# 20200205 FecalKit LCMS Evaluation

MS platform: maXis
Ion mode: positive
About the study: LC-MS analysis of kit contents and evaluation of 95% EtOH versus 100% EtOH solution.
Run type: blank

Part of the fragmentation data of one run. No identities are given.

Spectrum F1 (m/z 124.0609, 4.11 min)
strong (>30%): 124.061
medium (5-30%): 84.927 102.994 109.914
weak (<5%): 81.906 96.964 99.922 114.933

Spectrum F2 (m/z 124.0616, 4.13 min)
strong (>30%): 124.062
medium (5-30%): 84.933
weak (<5%): 106.042

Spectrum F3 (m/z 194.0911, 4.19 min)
strong (>30%): 107.021 111.041 124.946 134.938 135.021 136.020 137.070 141.946 147.093 151.016 152.897 152.931 152.969 156.995 162.974 164.018 172.957 177.090

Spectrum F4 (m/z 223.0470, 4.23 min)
strong (>30%): 207.014 208.019 223.048
medium (5-30%): 126.869 134.899 134.968 140.024 140.938 155.055 176.965 190.989 191.981 199.979 201.022 206.949 207.968 208.992 220.990

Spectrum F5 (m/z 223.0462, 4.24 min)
strong (>30%): 190.982 207.015 223.048
medium (5-30%): 83.018 83.054 101.923 136.056 141.935 153.069 155.952 158.947 159.948 162.946 175.952 198.941 208.016 208.992 215.999

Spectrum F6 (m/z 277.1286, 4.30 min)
strong (>30%): 277.127
medium (5-30%): 142.048 144.995 151.120 152.087 169.029 183.885 201.012 213.912 219.026 221.102 224.971 229.977 230.951 235.927 236.054 237.955 273.867

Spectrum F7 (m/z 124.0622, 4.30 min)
strong (>30%): 124.061
medium (5-30%): 83.030 83.904 84.930 105.978 109.915 115.941 116.911
weak (<5%): 99.918 102.996

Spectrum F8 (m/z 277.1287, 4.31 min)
strong (>30%): 277.129
medium (5-30%): 107.059 116.959 140.021 142.976 144.992 152.929 158.946 167.014 171.934 176.872 200.037 211.972 227.784 229.980 254.933 256.118 264.949

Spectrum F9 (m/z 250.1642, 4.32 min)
strong (>30%): 250.163
medium (5-30%): 80.915 109.072 115.939 125.035 130.859 146.917 163.125 166.885 166.959 197.117 201.042 205.072 223.859 223.994 224.903 226.865 237.078

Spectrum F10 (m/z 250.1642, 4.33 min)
strong (>30%): 123.051 162.890 166.956 184.944 184.964 185.926 193.068 200.945 203.044 209.026 227.959 228.980 230.798 231.068 243.925 247.023

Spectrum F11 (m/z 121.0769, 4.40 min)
strong (>30%): 78.954 84.929 97.982 98.920 111.943 112.941 113.939 121.074

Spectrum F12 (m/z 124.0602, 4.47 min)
strong (>30%): 124.062
medium (5-30%): 113.938
weak (<5%): 83.031 84.929 115.913 116.946

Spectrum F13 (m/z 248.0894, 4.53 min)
strong (>30%): 124.062
medium (5-30%): 80.916 125.068 140.008 162.077 162.903 165.090 174.965 184.964 191.048 204.957 206.881 209.064 219.073 220.903 221.134 226.074 243.091

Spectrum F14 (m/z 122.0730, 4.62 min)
strong (>30%): 122.070
medium (5-30%): 81.911 82.905 87.991 99.918 107.924 109.918 113.938
weak (<5%): 81.038 89.912 93.005 108.914 112.943

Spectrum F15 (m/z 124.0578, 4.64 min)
strong (>30%): 83.030 84.929 112.000 121.049
medium (5-30%): 99.917 113.935 115.936 122.072

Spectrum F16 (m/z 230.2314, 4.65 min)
strong (>30%): 230.234
medium (5-30%): 86.064 112.889 114.925 115.009 130.975 153.067 165.032 167.041 175.129 181.885 212.135 212.222 224.944
weak (<5%): 98.946 144.903 161.984 188.899

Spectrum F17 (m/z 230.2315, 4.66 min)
strong (>30%): 230.232
medium (5-30%): 126.997 130.976 140.039 149.049 167.052 169.079 187.238 190.952 195.121 197.071 199.059 201.113 209.042 212.219 212.925 228.237
weak (<5%): 197.958

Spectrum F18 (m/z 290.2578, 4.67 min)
strong (>30%): 290.257
medium (5-30%): 98.944 118.058 133.053 204.957 220.928 224.878 230.937 234.947 235.925 238.929 242.018 242.237 249.098 251.081 255.079 269.137 280.941

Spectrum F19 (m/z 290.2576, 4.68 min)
strong (>30%): 290.258
medium (5-30%): 102.951 117.001 122.054 142.923 176.940 184.883 187.959 191.922 215.900 223.072 242.204 242.235 243.237 272.246 273.973 286.916 286.955

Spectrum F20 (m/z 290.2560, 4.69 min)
strong (>30%): 290.256
medium (5-30%): 86.076 90.942 100.972 109.075 122.055 151.057 222.958 235.933 239.874 240.926 242.245 243.239 244.951 268.906 272.238 274.791 280.088

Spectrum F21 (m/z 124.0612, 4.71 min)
strong (>30%): 124.062
medium (5-30%): 84.931 99.916 113.936
weak (<5%): 97.901 100.021 107.924 109.014 115.938 116.941

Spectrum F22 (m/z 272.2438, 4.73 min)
strong (>30%): 97.036 242.908 254.232 255.247 272.247
medium (5-30%): 116.990 134.978 143.974 153.005 168.956 173.880 177.015 197.062 212.043 216.895 224.890 245.098 266.963

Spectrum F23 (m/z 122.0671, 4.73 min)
strong (>30%): 122.070
medium (5-30%): 97.905 97.986 113.936
weak (<5%): 81.905 99.920 105.041 106.987 109.916

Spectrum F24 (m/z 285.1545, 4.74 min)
strong (>30%): 285.155
medium (5-30%): 97.961 128.120 144.910 148.987 150.873 154.135 185.968 211.995 221.001 225.862 235.895 243.038 244.880 255.150 264.931 267.103 283.093

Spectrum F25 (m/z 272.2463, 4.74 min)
strong (>30%): 135.942 148.969 169.970 185.091 194.000 211.184 213.089 213.934 214.911 222.950 228.936 232.909 238.832 254.232 272.248
medium (5-30%): 134.872 176.976 215.036

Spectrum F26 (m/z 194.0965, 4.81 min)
strong (>30%): 135.019
medium (5-30%): 84.926 108.996 110.949 132.028 149.111 153.908 158.000 160.924 163.017 164.962 180.893 186.951

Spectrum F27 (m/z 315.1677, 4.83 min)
strong (>30%): 315.168
medium (5-30%): 94.985 116.057 123.090 140.893 169.083 175.004 189.912 211.841 239.040 256.123 266.913 271.156 275.868 275.897 284.966 295.097 297.203

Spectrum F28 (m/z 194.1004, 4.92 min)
strong (>30%): 135.021 194.100
medium (5-30%): 84.929 95.020 97.962 117.971 129.013 132.907 132.977 133.949 137.071 152.853 154.923 154.947 167.968 170.892 184.868 184.965

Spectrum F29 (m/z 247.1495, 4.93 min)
strong (>30%): 124.062 125.062
medium (5-30%): 101.030 108.067 115.931 124.011 137.941 138.071 148.987 150.929 153.046 168.866 169.028 188.899 194.120 206.122 217.183 233.093

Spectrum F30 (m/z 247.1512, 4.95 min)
strong (>30%): 124.061
medium (5-30%): 99.963 125.070 130.980 135.838 147.897 166.925 180.911 196.994 200.966 202.925 202.952 204.983 221.134 224.879 241.974 245.085 247.151

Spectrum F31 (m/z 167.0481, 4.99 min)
strong (>30%): 84.928
medium (5-30%): 103.937 112.963 125.961 130.978 133.035 143.973
weak (<5%): 122.035 126.947 139.019 145.045 148.987

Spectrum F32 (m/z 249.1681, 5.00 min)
strong (>30%): 249.167
medium (5-30%): 124.060 189.948 191.054 195.940 201.967
weak (<5%): 84.929 125.035 125.064 130.981 148.980 153.953 163.910 171.959 172.885 174.927 202.915 233.139

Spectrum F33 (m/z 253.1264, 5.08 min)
strong (>30%): 253.125
medium (5-30%): 80.918 121.038 123.054 124.967 133.885 155.003 159.010 177.102 182.006 183.999 186.888 191.158 195.085 210.810 212.891 213.226 239.892

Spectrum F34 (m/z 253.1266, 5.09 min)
strong (>30%): 253.127
medium (5-30%): 99.015 115.051 119.057 121.042 137.034 150.038 153.973 168.094 174.970 192.934 203.965 211.972 214.140 220.129 224.025 232.000 250.927

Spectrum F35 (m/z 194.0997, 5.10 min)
strong (>30%): 194.098
medium (5-30%): 80.914 97.072 99.958 109.929 123.015 130.942 135.015 136.024 156.986 159.091 161.002 166.844 167.018 170.989 177.105 177.942 178.111

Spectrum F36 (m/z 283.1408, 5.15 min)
strong (>30%): 283.139
medium (5-30%): 109.073 121.084 123.093 158.981 162.063 166.040 184.917 197.012 203.160 204.899 204.994 224.929 225.877 232.048 247.296 271.005 281.213

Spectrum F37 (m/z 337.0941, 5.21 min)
strong (>30%): 337.097
medium (5-30%): 95.057 158.944 176.986 185.061 188.903 211.948 237.115 254.842 268.957 270.858 292.228 321.234 327.153 329.118 331.930 335.205 335.237

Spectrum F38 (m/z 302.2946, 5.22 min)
strong (>30%): 302.294
medium (5-30%): 99.960 115.051 130.974 131.008 173.113 177.103 177.891 186.939 204.981 211.058 214.901 235.980 240.904 243.114 259.969 279.024 296.919

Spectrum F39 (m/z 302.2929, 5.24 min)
strong (>30%): 302.292
medium (5-30%): 90.948 121.073 150.987 153.100 161.007 175.087 188.901 211.089 212.094 218.858 219.799 222.903 237.994 256.099 280.928 284.281 290.971

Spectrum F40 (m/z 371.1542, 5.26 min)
strong (>30%): 99.052 126.945 196.069 206.983 263.121 268.249 272.942 277.002 337.276 348.000 351.025 359.993 369.163 371.156
medium (5-30%): 180.129 338.995 344.332 344.878

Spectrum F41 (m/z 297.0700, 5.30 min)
strong (>30%): 265.012 267.982 274.973 281.036 295.145
medium (5-30%): 112.962 138.986 139.085 151.080 158.909 178.876 191.128 216.812 231.977 235.154 237.092 267.011 285.024

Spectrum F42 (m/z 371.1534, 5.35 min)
strong (>30%): 371.155
medium (5-30%): 129.032 177.103 208.907 225.884 246.058 246.907 262.036 270.962 313.193 319.030 319.193 328.991 334.279 338.013 349.000 369.171 369.279

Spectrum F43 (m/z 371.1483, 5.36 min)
strong (>30%): 118.964 152.877 155.979 198.205 211.015 237.092 251.000 270.961 273.915 288.973 289.893 328.997 333.140 348.994 360.000 368.875 369.156 369.257

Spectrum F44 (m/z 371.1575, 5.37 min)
strong (>30%): 371.154
medium (5-30%): 98.923 124.961 156.983 160.932 195.984 212.897 216.895 229.129 233.143 240.827 254.964 276.964 280.940 311.169 331.941 355.958 369.191

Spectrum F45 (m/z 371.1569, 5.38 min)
strong (>30%): 371.155
medium (5-30%): 120.948 129.032 169.930 209.096 263.151 278.949 283.122 285.117 287.941 293.858 305.099 307.979 329.946 348.994 349.061 366.163 368.877

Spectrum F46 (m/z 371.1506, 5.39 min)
strong (>30%): 371.154
medium (5-30%): 123.058 131.980 200.918 206.912 207.928 232.056 232.921 247.081 265.045 297.978 300.970 309.044 310.043 348.991 353.054 354.355 364.139

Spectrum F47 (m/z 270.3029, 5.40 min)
strong (>30%): 270.303
medium (5-30%): 186.202
weak (<5%): 86.075 109.072 111.054 123.054 130.987 139.089 149.035 152.984 172.053 188.896 204.946 217.171 241.027 251.178 263.740 266.893

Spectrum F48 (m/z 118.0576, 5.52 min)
strong (>30%): 118.060
medium (5-30%): 76.894

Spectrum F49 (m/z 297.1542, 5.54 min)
strong (>30%): 297.157
medium (5-30%): 96.056 97.961 101.923 109.076 135.094 136.911 151.058 177.077 181.068 197.855 223.048 226.921 242.988 260.909 264.927 295.143 295.173

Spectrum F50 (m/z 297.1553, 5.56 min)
strong (>30%): 297.158
medium (5-30%): 83.053 109.069 139.090 144.887 153.032 154.041 205.067 208.944 217.034 225.010 231.914 244.065 251.926 261.260 265.236 280.172 291.092

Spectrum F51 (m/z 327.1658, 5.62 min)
strong (>30%): 297.157 327.166
medium (5-30%): 76.973 207.853 210.873 223.036 239.061 243.884 255.109 259.090 263.017 263.862 277.919 293.022 298.091 303.011 310.366 313.930

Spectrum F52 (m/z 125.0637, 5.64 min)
strong (>30%): 84.929 125.060
weak (<5%): 81.906

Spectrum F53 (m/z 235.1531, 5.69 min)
strong (>30%): 235.154
medium (5-30%): 99.959 135.001 179.088 185.007 194.894 223.130 224.065 230.943
weak (<5%): 123.054 148.853 161.899 177.029 194.996 199.966 203.936 212.963 225.101

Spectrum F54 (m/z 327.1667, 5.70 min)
strong (>30%): 327.169
medium (5-30%): 76.973 121.036 121.076 132.059 133.061 138.929 185.064 197.110 204.925 209.009 220.087 225.024 226.919 242.915 242.950 324.687 325.194

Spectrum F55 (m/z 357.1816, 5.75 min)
strong (>30%): 357.180
medium (5-30%): 76.973 114.053 114.892 123.022 138.985 150.846 180.938 187.041 199.123 203.138 221.100 269.133 274.858 321.912 327.165 329.994 355.157

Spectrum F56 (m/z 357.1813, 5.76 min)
strong (>30%): 357.180
medium (5-30%): 98.947 119.064 159.000 167.085 173.012 181.061 186.063 186.905 211.169 247.155 251.069 315.183 316.189 333.849 339.225 339.828 355.197

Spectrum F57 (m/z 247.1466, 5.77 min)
strong (>30%): 124.060
medium (5-30%): 81.033 109.071 130.978 132.947 148.063 164.897 198.895 200.071 210.859 212.127 217.098 221.135 223.006 223.941 224.932 231.056 231.085

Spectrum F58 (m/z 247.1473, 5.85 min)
strong (>30%): 124.062
medium (5-30%): 84.928 102.965 123.931 125.064 130.022 140.979 148.062 164.086 166.073 168.997 181.013 203.120 206.117 207.128 207.150 221.128 223.087

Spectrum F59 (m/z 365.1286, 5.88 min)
strong (>30%): 365.129
medium (5-30%): 90.949 95.057 141.072 161.012 237.949 238.870 249.011 251.891 277.205 302.969 306.085 317.897 327.216 329.285 337.912 349.192 363.235

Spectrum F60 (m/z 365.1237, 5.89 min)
strong (>30%): 86.065 97.032 123.015 148.959 161.071 166.040 197.105 221.028 236.989 245.978 251.086 303.066 307.291 309.997 323.904 334.790 346.072 363.279
